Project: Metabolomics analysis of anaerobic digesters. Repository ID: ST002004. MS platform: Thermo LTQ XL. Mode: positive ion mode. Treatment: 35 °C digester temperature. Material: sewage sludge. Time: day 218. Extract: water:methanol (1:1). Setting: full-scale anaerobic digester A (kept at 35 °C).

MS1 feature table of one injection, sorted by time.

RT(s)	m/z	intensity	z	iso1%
93	372.346	7.8e3	-	-
94	89.059	1.5e4	-	-
94	287.029	8.9e3	-	-
95	60.044	2.4e5	-	-
95	707.075	2.7e4	-	-
95	105.042	8.5e3	-	-
96	234.040	9.1e3	-	-
97	59.060	3.4e5	-	-
97	64.015	2.0e5	-	-
98	79.989	2.7e5	-	-
98	210.133	3.1e4	-	-
98	482.404	2.1e4	-	-
98	324.069	1.5e4	-	-
98	81.044	1.1e4	-	-
98	718.057	8.1e3	-	-
99	336.053	4.0e4	-	-
100	114.091	8.1e3	-	-
101	133.086	1.2e4	-	-
102	199.188	8.0e3	-	-
103	179.040	1.3e5	-	-
103	181.037	3.7e4	-	-
103	83.060	2.8e4	-	-
103	407.205	9.9e3	-	-
103	96.921	8.7e3	-	-
104	79.989	3.2e5	-	-
104	60.044	2.5e5	-	-
104	122.096	1.3e4	-	-
104	81.987	1.2e4	-	-
104	391.284	8.1e3	-	-
104	283.034	7.9e3	-	-
105	165.113	1.1e4	-	-
105	424.362	9.2e3	-	-
106	88.063	1.2e4	-	-
111	287.113	1.1e4	-	-
112	141.066	7.8e3	-	-
113	164.109	1.7e5	-	-
113	266.124	2.6e4	-	-
114	79.989	3.2e5	-	-
114	240.152	1.5e4	-	-
114	88.063	1.4e4	-	-
115	59.060	3.1e5	-	-
117	304.299	9.4e3	-	-
117	391.284	8.7e3	-	-
117	257.178	8.4e3	-	-
119	242.284	7.7e4	1	13
119	124.087	9.8e3	-	-
119	82.052	9.4e3	-	-
120	256.175	6.7e4	-	-
120	526.429	9.7e3	-	-
122	60.044	3.0e5	-	-
122	61.039	1.0e4	-	-
122	79.989	3.8e5	-	-
122	59.060	3.3e5	-	-
122	200.901	8.0e3	-	-
124	64.015	2.5e5	-	-
124	239.148	1.3e5	-	-
126	164.109	1.7e5	-	-
127	79.989	3.3e5	-	-
127	60.044	2.6e5	-	-
127	288.110	1.0e4	-	-
127	408.367	9.1e3	-	-
128	83.060	2.4e4	-	-
130	88.063	1.3e4	-	-
132	64.015	2.5e5	1	2
133	60.044	2.6e5	-	-
133	219.122	2.3e4	-	-
133	394.352	1.3e4	-	-
133	81.987	1.7e4	-	-
134	301.204	9.0e3	-	-
134	733.996	8.7e3	-	-
135	59.060	3.4e5	-	-
135	81.044	1.2e4	-	-
136	254.159	4.0e4	1	12
136	721.055	1.4e4	-	-
136	251.185	9.1e3	-	-
137	196.066	1.0e4	-	-
137	234.040	8.9e3	-	-
137	372.346	8.2e3	-	-
137	354.284	7.9e3	-	-
139	88.075	8.9e4	-	-
140	59.060	3.3e5	-	-
140	715.063	1.6e5	-	-
140	338.050	8.3e4	-	-
140	261.130	1.9e4	-	-
141	340.047	6.1e4	-	-
141	283.174	3.0e4	-	-
141	230.046	1.3e4	-	-
142	318.300	2.1e4	-	-
142	283.035	9.4e3	-	-
143	137.045	2.4e5	-	-
143	227.175	4.1e4	-	-
143	101.071	2.1e4	-	-
143	274.266	8.3e3	-	-
144	83.060	4.4e4	-	-
144	88.063	1.3e4	-	-
145	114.091	1.3e4	-	-
146	276.280	1.0e4	-	-
147	64.015	1.3e5	-	-
147	88.075	1.2e5	-	-
147	136.061	1.1e5	-	-
149	259.114	1.4e4	-	-
150	305.156	1.5e4	-	-
150	459.350	9.6e3	-	-
151	64.015	1.6e5	-	-
151	230.247	9.8e3	-	-
152	252.100	1.3e4	-	-
153	79.989	2.2e5	-	-
153	358.367	8.6e3	-	-
154	136.061	3.0e5	-	-
155	300.201	7.1e4	-	-
155	145.096	2.5e4	-	-
155	268.108	1.8e4	-	-
155	244.190	1.5e4	-	-
155	268.096	1.4e4	-	-
155	214.016	9.6e3	-	-
155	252.097	8.2e3	-	-
156	253.106	3.0e4	-	-
156	252.103	2.6e4	-	-
156	181.027	1.4e4	-	-
156	291.272	8.8e3	-	-
157	88.075	2.3e5	-	-
157	252.120	9.4e3	-	-
158	96.921	1.2e4	-	-
158	105.042	9.2e3	-	-
158	80.947	8.8e3	-	-
158	182.948	7.8e3	-	-
159	64.015	2.6e5	-	-
159	81.987	1.7e4	-	-
160	79.989	3.7e5	-	-
160	60.044	2.5e5	-	-
160	268.089	7.9e3	-	-
163	164.110	1.1e5	1	5
163	111.066	1.6e4	-	-
164	287.116	4.0e4	-	-
164	252.114	3.5e4	-	-
164	301.204	1.1e4	-	-
164	254.112	9.6e3	-	-
165	268.109	3.1e4	-	-
165	268.096	2.2e4	-	-
165	252.122	1.0e4	-	-
166	252.103	2.6e4	-	-
166	252.116	2.0e4	-	-
166	233.149	8.5e3	-	-
166	60.044	2.5e5	-	-
167	269.107	2.5e5	-	-
167	69.044	7.9e4	-	-
167	200.902	1.4e4	-	-
168	118.086	1.2e4	-	-
170	60.044	2.6e5	1	2
170	88.075	2.5e5	-	-
170	148.096	2.9e4	-	-
170	270.107	1.4e4	-	-
171	64.015	2.2e5	-	-
171	252.103	2.2e4	-	-
173	60.044	2.3e5	-	-
174	114.091	1.3e4	-	-
174	137.064	9.8e3	-	-
175	69.044	1.1e5	-	-
176	159.043	6.5e4	-	-
176	142.016	4.8e4	-	-
176	268.097	2.6e4	-	-
176	268.110	2.4e4	-	-
176	154.072	9.3e3	-	-
177	60.044	3.0e5	-	-
177	88.075	2.7e5	-	-
177	59.060	2.3e5	-	-
177	287.116	4.2e4	1	14
177	286.119	1.1e4	-	-
177	137.064	2.2e4	-	-
178	137.022	1.2e4	-	-
178	193.143	8.5e3	-	-
179	137.040	2.1e4	-	-
181	269.101	3.0e4	-	-
181	404.142	1.7e4	-	-
181	553.209	9.5e3	-	-
181	157.993	8.7e3	-	-
182	64.015	2.9e5	-	-
182	268.097	2.8e4	-	-
182	273.084	2.2e4	-	-
182	159.027	1.1e4	-	-
183	175.001	3.4e4	-	-
183	268.090	1.0e4	-	-
184	268.110	2.1e4	-	-
184	224.114	1.9e4	-	-
184	268.118	1.1e4	-	-
184	142.097	7.9e3	-	-
185	81.987	1.8e4	-	-
186	137.049	3.2e4	-	-
186	137.022	1.1e4	-	-
186	112.895	9.2e3	-	-
187	137.043	5.4e4	-	-
189	138.042	2.9e4	-	-
189	60.044	2.9e5	-	-
189	69.044	1.7e5	-	-
189	287.116	3.7e4	-	-
190	88.075	2.8e5	-	-
194	69.044	1.7e5	-	-
194	137.042	2.9e4	-	-
194	118.086	8.0e3	-	-
195	88.075	2.6e5	-	-
